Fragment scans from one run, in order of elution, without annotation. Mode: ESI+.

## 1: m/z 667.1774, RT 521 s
top [50-100%]: m/z 359.0285,429.0906,430.0873
high [20-50%]: m/z 355.0656
mid [5-20%]: m/z 104.0461,167.0518,207.0312,221.0824,225.0410,239.0882,266.9947,281.0450,285.0046,295.1077,311.2857,341.0086,356.0713,357.0621,358.0677,360.0234,373.0888,431.0845,445.1094,447.1080,448.0828,474.9799,475.0025,664.6064

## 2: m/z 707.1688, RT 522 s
top [50-100%]: m/z 707.1686
mid [5-20%]: m/z 372.1027,373.1024
low [0-5%]: m/z 100.1038,115.0687,117.1011,158.9625,190.0611,211.0125,222.0724,223.0644,228.1223,266.9904,283.0456,283.6986,332.9714,333.2986,356.0724,357.0671,359.0350,364.0256,373.0543,445.1125,446.1096,447.1440,448.1140,486.6872,669.1465

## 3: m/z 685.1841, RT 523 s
top [50-100%]: m/z 207.0270,355.0657,371.1011
high [20-50%]: m/z 190.9966,223.0607,281.0483,285.0167,342.0327,348.9820,356.0709,357.0559,372.0849,373.1054,425.3003,429.0179,429.0893,430.0601,430.0916,431.0710,447.1149,474.0056,477.9200,487.7531,513.8393,524.3278,540.8279,670.7192
mid [5-20%]: m/z 483.2957

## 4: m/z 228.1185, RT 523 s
top [50-100%]: m/z 228.1154
mid [5-20%]: m/z 95.0806,126.0531,163.1082,183.9504,193.1574,201.9710,223.9803,226.0934

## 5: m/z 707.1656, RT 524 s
top [50-100%]: m/z 707.1660
mid [5-20%]: m/z 161.1292,223.0641,225.0672,226.0610,226.0989,268.9923,281.0463,285.0030,289.9961,299.0620,310.0231,329.2073,343.0203,355.0626,361.0211,371.0948,373.1071,374.1053,447.3033,475.4218,478.0430,545.3561,583.6239,616.5425,644.8824,671.1871,704.8119

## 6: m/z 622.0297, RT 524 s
top [50-100%]: m/z 622.0273
mid [5-20%]: m/z 227.9247,229.9566,230.0861,231.1361,231.9263,237.2330,254.2923,325.8349,331.9444,337.9572,345.1387,351.9515,352.0338,414.9570,420.9676,435.8896,453.7234,455.1456,455.9810,485.3831,495.9899,540.0120,603.9059,604.4412,604.6094,619.4377,620.0467

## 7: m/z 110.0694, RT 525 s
top [50-100%]: m/z 110.0707
high [20-50%]: m/z 108.5149

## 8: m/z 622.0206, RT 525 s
top [50-100%]: m/z 622.0273
high [20-50%]: m/z 225.9306,228.1242,287.9452,393.9598
mid [5-20%]: m/z 148.9050,193.0605,227.9085,229.1218,236.2343,248.9178,253.0849,267.9403,289.9412,354.9980,371.0456,373.7603,455.9442,477.9846,499.9755,515.9971,540.0059,557.6823,558.0106,604.5527,618.3958,619.4037,619.5198

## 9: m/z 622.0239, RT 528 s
top [50-100%]: m/z 622.0274
high [20-50%]: m/z 228.1131,540.0044,601.5375
mid [5-20%]: m/z 107.9678,133.0380,265.0230,287.9425,288.9259,289.9426,292.9359,314.9632,334.9447,338.0426,368.7046,396.4521,398.0747,405.1619,409.1849,416.0460,421.3351,435.9748,477.9357,477.9880,485.8658,575.9208,587.5186,619.3754

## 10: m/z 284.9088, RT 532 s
top [50-100%]: m/z 281.9047
high [20-50%]: m/z 164.9913,202.8658,222.9439,228.1186,230.8822,240.2346,243.9008,257.9283,261.8961,267.2725,280.9063,283.0852,283.2850
mid [5-20%]: m/z 170.0644,216.8843,263.9044,283.2040

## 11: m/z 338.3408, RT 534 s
top [50-100%]: m/z 338.3364
high [20-50%]: m/z 321.3092
mid [5-20%]: m/z 75.0186,80.9462,198.1846,205.0155,207.2009,225.0332,228.2324,277.0387,282.2819,315.7415,319.2912,320.3257,322.3198

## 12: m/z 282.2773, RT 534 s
top [50-100%]: m/z 216.1262,240.2684,241.8626,243.0001,243.8840,257.0732,261.8953
high [20-50%]: m/z 83.0497,206.8681,259.8926

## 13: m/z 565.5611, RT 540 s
top [50-100%]: m/z 228.1187,282.2821,565.5659
high [20-50%]: m/z 283.2838,327.3394
mid [5-20%]: m/z 230.8276,237.1609,247.0383,281.2880,284.0382,298.3510,299.2998,309.3282,310.3093,318.7858,378.9574,406.3335,429.8322,481.1588,519.9938,523.5107,563.5397
low [0-5%]: m/z 228.1676,331.2339

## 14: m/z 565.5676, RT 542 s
top [50-100%]: m/z 282.2775,310.3042,565.5662
high [20-50%]: m/z 281.2960,298.3493,309.3199,562.4054
mid [5-20%]: m/z 228.1269,254.8634,299.2951,301.3054,311.3084,312.3596,314.2865,329.0538,351.8904,361.1494,394.9426,400.7387,413.7924,471.7878,484.7919,513.2100,521.9427,562.5134,563.4930

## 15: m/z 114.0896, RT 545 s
top [50-100%]: m/z 114.0895
mid [5-20%]: m/z 93.9595,96.0759
low [0-5%]: m/z 83.0474

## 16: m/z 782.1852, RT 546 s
top [50-100%]: m/z 782.1883
mid [5-20%]: m/z 208.0341,223.0668,300.0647,343.0157,355.0669,356.0680,357.0717,371.0963,373.0953,373.1344,374.1001,449.1269
low [0-5%]: m/z 149.0470,151.0381,265.0168,268.9906,279.2015,281.0574,295.0958,297.0929,299.0594,326.9832,358.0550,361.0396,429.0742,432.0932,506.0925

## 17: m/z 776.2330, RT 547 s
top [50-100%]: m/z 371.0985
high [20-50%]: m/z 281.0488,299.0613,355.0657,372.1021,445.1183,776.2287
mid [5-20%]: m/z 208.0292,223.0600,267.0013,297.0789,341.0189,356.0691,357.0649,359.0232,373.0875,389.0979,400.0601,429.0804,430.0818,446.1197,447.1220,503.0961,504.1192,519.1360,693.9925,736.0291,741.1874

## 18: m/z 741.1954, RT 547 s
top [50-100%]: m/z 299.0589,300.0667,429.0891,430.0815,503.1010
high [20-50%]: m/z 207.0318,222.0874,228.1214,281.0533,282.0488,341.0178,343.0102,345.9686,355.0552,360.0240,415.0318,416.0247,504.1086
mid [5-20%]: m/z 149.0482,239.0915,285.0059,298.0998,301.0645,322.0653,323.1310,439.5199,469.3243,721.5064

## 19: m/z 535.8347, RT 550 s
top [50-100%]: m/z 282.2755,471.8031,489.8055
high [20-50%]: m/z 274.7994,283.2839,299.3036,318.7905,364.7969,453.7802,512.8284
mid [5-20%]: m/z 199.7858,201.8099,262.8621,273.7931,319.8335,336.7999,352.2530,365.1713,379.7787,381.7967,399.7898,408.7822,426.8017,451.7972,471.9013,489.5433,491.8297,532.4830

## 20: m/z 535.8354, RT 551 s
top [50-100%]: m/z 282.2825,471.7935,489.8042
high [20-50%]: m/z 165.1685,199.1055,199.7936,244.7869,255.2495,274.8002,281.2855,289.7895,299.3058,308.7952,318.7928,363.7938,451.7935,477.3480,490.8113,494.8130,507.8263
mid [5-20%]: m/z 218.8081,235.0957,291.8057,466.8965,471.9934,495.8196,513.8246,532.1495

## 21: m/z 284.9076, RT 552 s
top [50-100%]: m/z 261.8905
high [20-50%]: m/z 202.8751,215.8832,233.8996,244.8820,245.8750,251.9179,262.8900
mid [5-20%]: m/z 175.1215,201.0817,217.8982,228.1259,242.9786,243.8848,259.9021,263.8942,283.2316
low [0-5%]: m/z 279.8987

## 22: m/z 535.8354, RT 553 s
top [50-100%]: m/z 282.2759,318.7930
high [20-50%]: m/z 274.7972,281.2926,299.3011,363.7925,381.7980,453.7834,471.7924,489.8014
mid [5-20%]: m/z 90.9805,246.8036,249.0766,273.7934,281.0544,289.7866,319.7791,322.8059,351.2563,394.2112,408.7899,408.9012,409.8037,426.8053,428.7913,466.9935,490.8036,494.8001

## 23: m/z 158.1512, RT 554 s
top [50-100%]: m/z 158.1514
mid [5-20%]: m/z 102.1165

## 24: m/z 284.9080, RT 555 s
top [50-100%]: m/z 228.1220,233.8989,261.8910
high [20-50%]: m/z 157.9909,215.8858,243.8820,262.8900,263.8880,284.9091
mid [5-20%]: m/z 115.9603,116.9681,217.8774,231.8579,232.9105,244.8828,256.8871,268.1859,279.9062,283.1384,283.1995
low [0-5%]: m/z 242.8546

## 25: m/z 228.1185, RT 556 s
top [50-100%]: m/z 228.1171
mid [5-20%]: m/z 137.9708,163.9642,182.9602,186.9858,187.0843,200.9699,210.0770,226.2129

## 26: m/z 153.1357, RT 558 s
top [50-100%]: m/z 153.1369
high [20-50%]: m/z 107.0582

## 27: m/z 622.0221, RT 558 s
top [50-100%]: m/z 622.0264
mid [5-20%]: m/z 162.9017,190.8985,190.9190,198.8578,208.8873,223.0972,242.8420,251.1217,267.9669,269.9344,311.9517,331.9532,336.8355,344.8222,413.9764,415.2141,415.9685,416.9515,417.0835,435.9699,443.1511,457.9906,477.9859,540.0053,579.3149,583.0086,620.3543

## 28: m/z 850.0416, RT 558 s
top [50-100%]: m/z 808.0115
high [20-50%]: m/z 159.1038,233.1759,325.9276,355.0659,356.0747,432.2075,446.1201,487.3332,693.9765,790.3008,808.9621
mid [5-20%]: m/z 175.1299,282.0144,371.0822,429.0888,432.9381,460.0138,466.7061,496.3135,543.9548,575.5130,611.1699,686.4287,711.4128,781.6931,809.0333,816.2370

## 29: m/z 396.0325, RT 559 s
top [50-100%]: m/z 228.1183
high [20-50%]: m/z 172.9988,183.0547,224.0207,318.8106,393.3339,394.2538
mid [5-20%]: m/z 229.1170,262.1145

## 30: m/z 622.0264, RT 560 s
top [50-100%]: m/z 622.0281
mid [5-20%]: m/z 206.9674,225.0686,228.1116,289.9985,310.0254,349.9597,353.3972,355.7592,358.1138,361.9411,384.3534,413.9633,456.3931,456.9862,463.9292,483.7567,531.6957,561.3530,595.9807,596.0778,619.5259
low [0-5%]: m/z 334.9189,373.9709,478.8571,602.9606

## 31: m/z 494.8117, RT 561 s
top [50-100%]: m/z 318.7974
high [20-50%]: m/z 173.8629,228.1174,234.0198,273.7982,274.7991,379.7948,406.0117,453.7938,471.7952,473.0076,489.7455,489.8041
mid [5-20%]: m/z 169.0832,172.8577,189.9464,196.0677,286.8198,330.1425,336.8118,363.7784,381.7986,382.7964,415.8044,454.7798,475.1049,475.3957,494.8155

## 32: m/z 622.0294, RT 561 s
top [50-100%]: m/z 622.0316
mid [5-20%]: m/z 190.9006,227.9232,228.1179,248.1662,257.9253,311.9468,320.0192,338.7932,351.9532,371.9769,386.3445,395.9684,413.9868,443.9507,444.7701,445.0708,455.9773,538.0104,540.0051,559.5242,564.4107,564.6735,577.2153,579.7150,580.7617,585.3621,606.6094

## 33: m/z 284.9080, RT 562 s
top [50-100%]: m/z 261.8967,263.8873,281.8959
high [20-50%]: m/z 90.9763,116.9685,126.9607,181.1582,192.8724,196.8768,202.8531,215.8855,228.1195,230.8835,233.8961,235.8900,243.8865,245.8825,279.9020,284.9102
mid [5-20%]: m/z 197.8762,211.8947,217.8830,225.1921,232.8499,238.8754,258.9880,283.1506
low [0-5%]: m/z 118.9641

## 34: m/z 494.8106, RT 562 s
top [50-100%]: m/z 318.7944,489.8096
high [20-50%]: m/z 172.8584,228.1505,262.8487,273.8004,274.8030,277.8256,311.0293,319.7949,353.1107,381.7973,397.7905,492.2358,493.2592
mid [5-20%]: m/z 135.1189,260.7813,284.9119,325.8125,336.7995,339.7213,359.8181,406.1832,406.7945,426.7999,436.3871,453.7768,470.0993

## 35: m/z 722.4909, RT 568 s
top [50-100%]: m/z 663.4485,664.4651
high [20-50%]: m/z 383.1431,439.2003,495.2595,551.3262,552.3285,607.3954,685.4422
mid [5-20%]: m/z 327.0703,327.0965,349.2591,354.9447,384.1335,440.1971,441.2242,452.3994,478.3135,496.2586,496.2984,497.2812,533.7841,554.2078,586.9916,608.3779,609.6058,665.4809,704.0523

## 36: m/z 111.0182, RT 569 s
top [50-100%]: m/z 97.0078,109.0180,111.0177
high [20-50%]: m/z 100.9441

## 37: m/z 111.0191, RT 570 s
top [50-100%]: m/z 111.0198
high [20-50%]: m/z 110.0701,111.0646,111.0895

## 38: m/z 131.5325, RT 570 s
top [50-100%]: m/z 111.0181
high [20-50%]: m/z 115.9611,121.9637
mid [5-20%]: m/z 100.0082,117.9631

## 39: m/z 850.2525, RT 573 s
top [50-100%]: m/z 355.0693,371.1027,445.1166
high [20-50%]: m/z 266.9983,281.0518,285.0098,299.0603,341.0159,373.0999,429.0854,446.1187,850.2480
mid [5-20%]: m/z 223.0664,225.0485,282.0484,283.0524,297.0802,300.0687,342.0226,356.0737,357.0600,359.0310,372.0994,430.0852,447.1100,782.9617,807.9913,817.2068

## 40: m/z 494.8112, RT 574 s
top [50-100%]: m/z 318.7932,363.7870,453.7847,465.7816,487.8113,489.7982
high [20-50%]: m/z 184.9986,208.8804,228.1141,241.9079,246.8047,253.2093,273.7913,274.7961,289.7964,303.8793,316.8057,319.7980,320.0125,336.8088,340.8221,381.7967,408.7886,457.0018,469.9225,471.7930,477.8092,490.8230

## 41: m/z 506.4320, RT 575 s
top [50-100%]: m/z 82.9861,85.0974,183.2097
high [20-50%]: m/z 113.1318,123.0918,127.1441,225.2300,238.8301,241.8011,261.0274,265.1888,266.1959,293.9474,351.9908,421.7333,467.1640,471.1758
mid [5-20%]: m/z 184.2081,270.8046,330.7908,422.9580,430.3722,444.9357,451.1839,469.1967,480.1508,485.9946,489.3943

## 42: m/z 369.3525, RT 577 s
top [50-100%]: m/z 93.0686,176.1448,201.9728,226.1034,228.9719,239.0046,244.0863,258.2096,286.7568,299.0603,301.9301,303.9159,355.0634,356.0722
high [20-50%]: m/z 95.0837,159.0875,304.9243,328.9139,329.1630,359.7256
mid [5-20%]: m/z 285.0078,357.4271

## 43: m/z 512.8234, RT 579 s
top [50-100%]: m/z 254.2443,282.2788,509.4976,510.5053
high [20-50%]: m/z 140.0646,177.1633,226.2137,253.2653,255.2680,260.0377,271.2700,283.2697,284.7907,299.3114,317.9776,327.3401,328.8445,363.8449,408.7943,419.9820,426.8069,453.8298,454.7780,471.7782,495.3412,512.8227
mid [5-20%]: m/z 336.8662,430.3234

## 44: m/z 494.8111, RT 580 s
top [50-100%]: m/z 471.7929,489.8040
high [20-50%]: m/z 239.1137,246.7929,318.7818,363.7908,381.8016,426.8013,449.0036,450.8301,469.8147
mid [5-20%]: m/z 226.9011,228.8774,236.8805,243.8722,256.8070,263.8053,280.8661,287.8231,298.9371,316.7956,319.8115,408.7817,427.7890,453.1740,471.8300,487.8055,493.1754

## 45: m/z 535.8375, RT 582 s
top [50-100%]: m/z 274.8021,282.2762,489.8021
high [20-50%]: m/z 246.8019,291.8016,318.7917,363.7895,379.7777,381.7961,426.7982,471.7974,490.8119
mid [5-20%]: m/z 125.0765,201.8112,226.0971,290.7916,325.8069,326.8412,364.8103,408.8065,449.8304,451.7832,453.7932,454.7852,490.7454,494.8031,510.8033,533.4556

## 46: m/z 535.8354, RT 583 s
top [50-100%]: m/z 408.7842,471.7964,489.8115
high [20-50%]: m/z 245.7922,246.8118,274.7985,282.2808,290.7937,318.7907,318.8065,336.7966,363.7895,453.7953,487.8051,490.8084,512.8236
mid [5-20%]: m/z 178.8605,215.7893,253.8216,272.8043,307.8241,316.7964,319.7999,397.8004,406.7943,438.8221,469.8063,477.3849

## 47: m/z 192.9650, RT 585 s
top [50-100%]: m/z 151.9380
high [20-50%]: m/z 109.9289,152.9384,153.9383,169.9546,170.9467
mid [5-20%]: m/z 133.9511

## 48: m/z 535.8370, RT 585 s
top [50-100%]: m/z 318.7887,489.8079
high [20-50%]: m/z 229.8010,274.8000,282.2758,336.8022,363.7870,408.7853,426.8006,453.7802,471.7908
mid [5-20%]: m/z 228.7873,273.7935,275.2487,281.2885,282.0714,282.3096,316.7953,346.7942,379.7889,381.8029,397.7878,415.8058,451.7855,453.9806,469.8018,488.8075,490.8018

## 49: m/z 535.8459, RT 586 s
top [50-100%]: m/z 408.7838,453.7866,471.7914,489.8018,490.8057,512.8229
high [20-50%]: m/z 100.0734,228.1174,274.8021,282.2741,289.8135,290.7895,299.3020,311.3017,318.7885,362.7921,363.7906,372.9572,381.7929,472.8048,487.7947
mid [5-20%]: m/z 209.9585,229.7978,257.0314,262.8562,300.3064,349.8295,453.8230

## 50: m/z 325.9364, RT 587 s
top [50-100%]: m/z 233.8987,243.8853,261.8877
high [20-50%]: m/z 154.1626,174.8518,182.9857,202.8595,204.0148,215.8937,217.8838,226.9000,231.1163,245.8818,251.9028,253.9154,256.9082,258.8993,279.9033,284.9113,289.0353,303.9684,304.9661
mid [5-20%]: m/z 210.8847,211.0672,228.1192,236.8865,302.9463,303.9052

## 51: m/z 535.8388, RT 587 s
top [50-100%]: m/z 318.7920,489.8058,490.8045
high [20-50%]: m/z 190.8695,274.8006,282.2770,290.7945,328.3002,361.7959,363.7907,381.8029,408.7864,426.7922,471.7942
mid [5-20%]: m/z 124.0896,201.8602,254.2367,289.7878,307.8004,319.8012,379.7903,469.8071,477.2611,487.9830,493.0067,508.8057,519.5211,533.4335

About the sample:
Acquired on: maXis
Run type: blank
Data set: skin swabs
Accession: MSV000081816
